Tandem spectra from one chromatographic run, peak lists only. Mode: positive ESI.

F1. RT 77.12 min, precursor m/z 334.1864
97.124;29.2
99.088;16.9
101.040;40.4
109.103;13.9
111.102;17.1
113.059;25.2
115.051;22.5
123.006;12.0
127.122;5.7
131.006;12.1
139.028;9.3
141.057;11.5
149.038;23.0
155.103;10.2
157.155;14.0
167.022;14.1
168.975;17.3
171.026;42.4
187.036;7.0
204.177;11.3
241.183;6.6
243.073;5.7
247.241;9.1
257.277;15.0
259.207;7.2
260.159;8.6
267.206;10.9
271.147;6.7
274.246;19.0
289.097;8.0
292.116;13.4
298.329;6.1
299.179;14.5
300.201;6.9
316.163;100.0
317.193;75.2

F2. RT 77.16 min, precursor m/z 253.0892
100.112;7.7
108.927;71.2
116.968;7.0
126.937;12.8
132.963;21.2
150.974;5.2
168.984;100.0
195.036;6.4
211.031;16.2

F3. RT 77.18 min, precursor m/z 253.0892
123.106;4.4
168.982;12.4
193.033;13.7
195.019;21.1
207.245;7.4
210.967;100.0
217.187;12.9
235.169;58.2

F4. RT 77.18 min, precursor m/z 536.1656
100.112;11.1
149.045;55.8
167.055;11.5
221.085;10.9
223.064;10.0
239.095;5.7
281.052;73.7
299.062;100.0
326.967;5.7
341.018;10.1
344.977;22.3
359.029;15.2
415.037;45.2
417.858;8.1
476.872;8.0

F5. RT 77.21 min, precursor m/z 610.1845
100.112;6.9
149.045;15.3
167.055;4.2
221.085;27.0
239.095;12.0
281.052;14.3
283.264;5.6
285.010;31.8
299.062;17.6
344.976;4.8
355.070;100.0
400.986;10.9
415.038;9.7
418.995;6.5

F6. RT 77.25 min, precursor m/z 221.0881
102.953;5.6
104.968;12.4
116.968;9.4
118.984;100.0
133.000;5.9
161.031;49.2
179.041;20.1
221.088;68.4

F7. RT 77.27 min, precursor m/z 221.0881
85.114;5.4
125.144;4.1
133.102;4.4
137.177;4.7
147.125;4.8
161.033;43.7
163.117;18.7
165.088;23.4
175.136;17.2
179.123;22.0
203.083;100.0
204.125;9.0

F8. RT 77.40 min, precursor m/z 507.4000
447.357;12.4
448.390;9.3
449.319;10.2
450.155;7.8
461.475;17.6
462.381;100.0
471.430;7.9
489.424;66.9
490.459;9.5

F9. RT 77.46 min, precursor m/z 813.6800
183.963;100.0
628.588;14.0
753.765;4.4
778.502;4.4
795.065;8.4
795.792;53.3
796.787;10.8

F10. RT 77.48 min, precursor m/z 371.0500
111.001;8.1
129.063;33.2
146.989;31.6
195.000;21.4
241.146;28.6
259.138;100.0
283.198;4.1
295.050;9.6
309.311;4.9
311.019;12.7
313.234;6.9
329.003;94.8
352.382;11.1
353.235;57.7
354.251;8.6
355.059;81.9

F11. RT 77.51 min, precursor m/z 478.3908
432.683;6.7
433.319;100.0
460.341;20.1
461.302;9.1

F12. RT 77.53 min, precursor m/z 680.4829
568.311;4.9
606.394;4.2
608.512;6.2
617.587;6.2
620.557;5.0
622.539;7.7
624.351;29.1
635.280;4.4
661.814;4.7
662.489;100.0
663.603;25.7

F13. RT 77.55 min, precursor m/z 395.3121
95.055;5.5
97.076;5.0
111.072;6.0
123.114;11.5
125.113;6.2
137.109;9.3
151.139;15.3
165.133;12.9
179.166;4.0
191.192;5.5
193.164;8.5
227.199;4.1
233.215;7.9
235.209;4.4
239.247;5.3
247.217;4.2
253.247;5.7
289.230;8.0
307.287;8.6
333.254;4.5
335.276;19.8
336.253;4.3
337.185;10.6
339.214;5.5
349.312;7.0
351.290;4.5
353.358;7.4
359.412;20.9
376.771;5.7
377.374;100.0
378.266;11.5

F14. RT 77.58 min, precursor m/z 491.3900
123.031;4.0
359.303;4.5
391.409;6.0
392.306;16.7
403.245;11.8
415.385;4.2
417.351;11.7
429.384;4.3
431.308;19.4
433.360;18.2
434.446;4.6
435.230;22.3
436.215;5.2
445.420;7.1
446.478;10.3
455.390;9.4
473.360;100.0
474.396;14.4
482.758;4.8

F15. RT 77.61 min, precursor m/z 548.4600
193.029;4.2
221.121;4.4
281.178;4.3
305.151;9.2
306.147;11.7
332.337;4.3
335.268;4.0
416.342;5.8
418.410;13.3
431.361;5.1
448.319;29.7
449.300;50.8
450.056;7.7
474.445;6.9
475.463;20.6
488.403;13.4
489.303;9.5
490.398;25.0
491.240;5.3
492.354;4.7
493.297;10.8
502.489;4.9
503.462;7.1
504.449;5.8
506.513;7.0
512.419;7.4
513.358;12.1
518.679;5.0
520.673;4.3
529.808;14.8
530.554;100.0
531.461;68.1
539.989;10.6

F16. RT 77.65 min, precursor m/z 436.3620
100.051;62.7
324.934;5.9
376.207;4.3
390.367;4.1
391.247;100.0
401.275;4.2
418.307;20.9
419.307;9.2

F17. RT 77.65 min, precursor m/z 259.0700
114.914;44.4
122.921;6.7
122.997;6.0
143.086;8.6
156.961;50.8
156.999;10.5
173.131;8.7
175.112;9.0
199.123;21.3
217.018;100.0
217.121;9.9
217.160;13.2
228.936;6.7
241.119;10.3

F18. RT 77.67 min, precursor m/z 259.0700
59.073;5.9
97.108;6.0
110.007;6.0
123.103;4.4
139.092;5.7
147.131;8.3
163.154;11.1
175.198;10.9
177.129;6.0
181.044;5.2
184.855;11.3
187.168;7.8
197.225;7.2
198.129;5.1
199.105;22.2
200.045;19.1
201.133;19.8
203.229;12.2
213.047;17.9
214.120;4.3
215.205;6.6
217.173;25.3
223.257;8.1
227.246;14.9
231.151;4.8
241.115;100.0
242.181;66.1

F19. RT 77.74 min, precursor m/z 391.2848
71.076;13.4
113.058;35.7
148.986;97.6
166.964;18.8
260.930;18.1
279.090;100.0
373.358;12.5

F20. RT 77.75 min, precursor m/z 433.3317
85.117;29.1
99.079;13.1
127.043;55.9
141.091;64.5
148.973;15.5
275.083;100.0
289.100;93.3
293.120;24.9
307.159;26.5
318.896;4.7
320.902;38.2
322.900;31.3
415.297;19.7
416.257;7.7

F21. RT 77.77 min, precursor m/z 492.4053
447.506;14.5
448.359;100.0
475.437;11.0

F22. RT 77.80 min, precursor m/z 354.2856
103.072;100.0
175.081;65.8
337.293;32.3

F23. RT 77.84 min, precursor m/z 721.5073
184.086;5.9
399.284;5.1
419.296;5.8
421.124;5.0
477.426;5.7
487.225;4.1
493.397;5.4
575.790;6.8
579.688;4.1
581.780;4.1
589.436;4.8
591.526;10.2
601.659;4.5
605.510;7.2
607.360;5.0
632.449;6.3
634.690;5.3
645.611;4.5
647.423;6.2
658.645;5.8
661.442;53.4
662.498;6.1
663.491;14.2
665.469;4.2
675.734;6.2
676.907;6.4
678.716;6.7
685.336;9.0
686.527;4.2
687.473;5.5
689.707;4.5
694.869;4.8
703.504;100.0
704.711;15.0
706.331;4.5
713.179;4.2

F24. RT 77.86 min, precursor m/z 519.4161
123.072;4.3
151.070;6.6
195.070;4.5
281.227;7.6
387.319;6.6
389.217;7.2
405.353;5.2
417.464;6.6
420.279;6.9
431.189;5.3
443.396;6.2
446.216;4.2
457.447;8.8
459.291;13.5
461.367;21.4
473.495;6.8
474.312;7.0
477.435;5.0
483.511;7.9
500.388;6.3
501.377;100.0
502.305;22.2
503.084;8.4

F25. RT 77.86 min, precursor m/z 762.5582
100.112;100.0
184.074;35.8
495.267;24.7
551.329;13.0

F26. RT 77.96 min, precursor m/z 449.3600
100.085;13.7
141.090;79.2
142.105;63.9
143.164;19.1
149.005;6.2
150.045;6.3
151.030;4.3
289.233;32.9
290.197;100.0
291.180;99.6
307.253;9.5
308.245;28.1
309.208;36.7
389.348;13.7
390.373;4.2
391.336;6.7
403.312;4.3
413.457;8.7
431.340;79.8
432.398;11.3
433.142;8.9

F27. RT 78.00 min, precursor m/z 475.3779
99.082;5.3
141.151;11.7
149.077;6.9
155.099;13.0
169.158;6.8
237.135;5.3
238.048;6.1
239.149;4.5
289.210;16.7
303.260;17.0
307.290;13.6
317.111;12.6
321.295;7.5
335.275;5.8
361.431;4.4
363.198;9.7
387.262;4.5
401.307;4.9
415.343;8.8
417.351;10.6
419.241;100.0
430.397;4.2
433.363;4.3
439.525;6.8
457.422;50.2
458.397;14.1

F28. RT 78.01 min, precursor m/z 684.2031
100.112;9.6
149.045;34.5
167.055;7.7
221.084;43.0
223.063;5.9
225.043;34.3
239.095;18.8
266.998;4.1
281.052;12.5
285.010;24.2
299.062;18.3
341.018;68.3
355.070;57.8
359.029;100.0
400.985;11.8
418.997;5.6
429.089;35.0
475.004;4.0
569.400;4.9

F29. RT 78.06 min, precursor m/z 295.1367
123.028;9.6
137.102;4.9
149.130;10.4
179.147;4.8
217.176;4.0
235.057;10.9
237.085;100.0
238.061;4.6
239.137;4.4
249.243;6.2
253.102;6.9
259.232;13.8
267.224;6.6
277.135;83.1
278.058;8.0

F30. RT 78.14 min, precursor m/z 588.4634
100.112;100.0
123.080;4.9
161.011;4.5
217.747;4.6
262.957;4.9
364.991;5.0
443.977;5.0

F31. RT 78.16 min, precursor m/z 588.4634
128.072;4.0
142.036;47.4
167.128;5.0
219.224;4.2
239.056;4.3
268.229;4.1
283.267;4.3
294.217;4.8
399.286;4.9
400.209;12.5
402.284;5.2
425.344;5.4
447.395;17.7
472.836;6.1
485.844;4.7
489.365;16.6
494.349;6.1
507.594;4.8
512.522;6.3
528.437;16.2
529.302;8.9
530.286;13.3
542.585;5.3
543.441;7.4
544.688;4.2
546.493;5.4
547.304;5.2
552.363;10.3
553.317;15.0
554.373;9.3
560.653;7.2
570.502;100.0
571.509;77.6

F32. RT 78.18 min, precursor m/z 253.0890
100.112;8.1
108.927;67.0
109.102;4.6
116.968;9.6
126.937;14.7
132.963;22.7
150.974;6.3
168.984;100.0
195.036;8.5
211.031;17.3

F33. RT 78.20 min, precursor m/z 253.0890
168.967;9.4
193.053;16.8
194.997;22.1
197.139;4.1
207.080;4.3
211.020;100.0
217.216;13.5
235.139;56.1
236.053;4.8

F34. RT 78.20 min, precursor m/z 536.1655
100.112;8.4
149.045;56.8
167.056;10.9
221.085;11.1
223.064;10.2
225.043;4.9
239.095;5.6
281.052;77.8
299.062;100.0
326.966;6.8
341.018;10.2
344.977;24.6
359.029;16.1
415.038;46.1
417.858;7.1
476.872;7.2

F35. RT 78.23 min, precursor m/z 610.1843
100.112;4.9
149.045;15.2
221.085;27.5
239.095;12.7
266.999;4.4
281.052;15.1
283.263;5.8
285.010;29.0
299.062;19.7
344.977;4.6
355.071;100.0
400.985;11.3
415.038;8.9
418.996;5.7

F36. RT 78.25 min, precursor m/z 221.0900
102.953;1.4
104.968;3.4
116.968;2.3
118.984;33.4
133.000;2.3
161.031;28.2
179.041;8.4
221.088;100.0

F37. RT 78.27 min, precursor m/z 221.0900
119.138;6.6
123.104;7.7
137.072;4.9
147.030;12.9
151.133;9.3
160.973;65.0
163.137;20.1
165.127;16.2
176.126;4.8
178.139;6.0
179.109;18.5
193.209;12.3
203.205;100.0
204.135;9.2

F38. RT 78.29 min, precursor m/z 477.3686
175.166;4.0
255.195;5.1
319.666;4.2
377.444;5.1
389.344;8.6
400.139;5.3
403.333;10.7
415.432;4.2
417.359;12.7
419.471;11.4
421.341;9.1
431.494;6.7
432.861;5.0
435.452;6.6
459.410;100.0
460.373;28.2

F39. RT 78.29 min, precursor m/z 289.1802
98.984;4.6
106.086;62.9
107.090;19.5
116.909;17.6
125.000;4.1
144.940;12.7
162.974;4.2
172.972;100.0
174.915;80.8
174.944;5.3
174.971;5.2
190.982;4.9
224.965;5.2
227.201;9.3
228.204;25.1
229.035;19.9
232.993;6.6
271.168;7.4
271.207;8.4

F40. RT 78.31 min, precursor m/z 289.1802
106.136;42.9
107.053;18.8
109.089;4.5
163.181;4.8
175.044;8.6
187.052;4.9
193.212;6.0
199.057;7.5
201.164;8.0
205.054;5.3
207.218;5.8
213.113;4.3
215.090;4.4
225.030;4.9
227.168;6.5
228.225;31.4
229.042;49.3
230.089;17.6
231.138;7.7
233.122;6.5
243.172;14.5
244.129;9.1
246.111;9.2
247.126;11.1
253.309;11.6
254.141;7.0
261.117;16.0
267.850;5.0
271.151;100.0
272.175;29.4

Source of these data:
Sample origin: Mus musculus
Instrument: LTQ Orbitrap Velos
Study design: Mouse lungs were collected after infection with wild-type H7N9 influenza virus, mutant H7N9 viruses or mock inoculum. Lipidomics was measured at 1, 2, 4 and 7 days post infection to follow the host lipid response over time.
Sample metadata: method: lipidomics LC-MS/MS positive mode, LTQ Orbitrap Velos; treatment: mock infection (PBS); material: lung; time: 2 days
Project: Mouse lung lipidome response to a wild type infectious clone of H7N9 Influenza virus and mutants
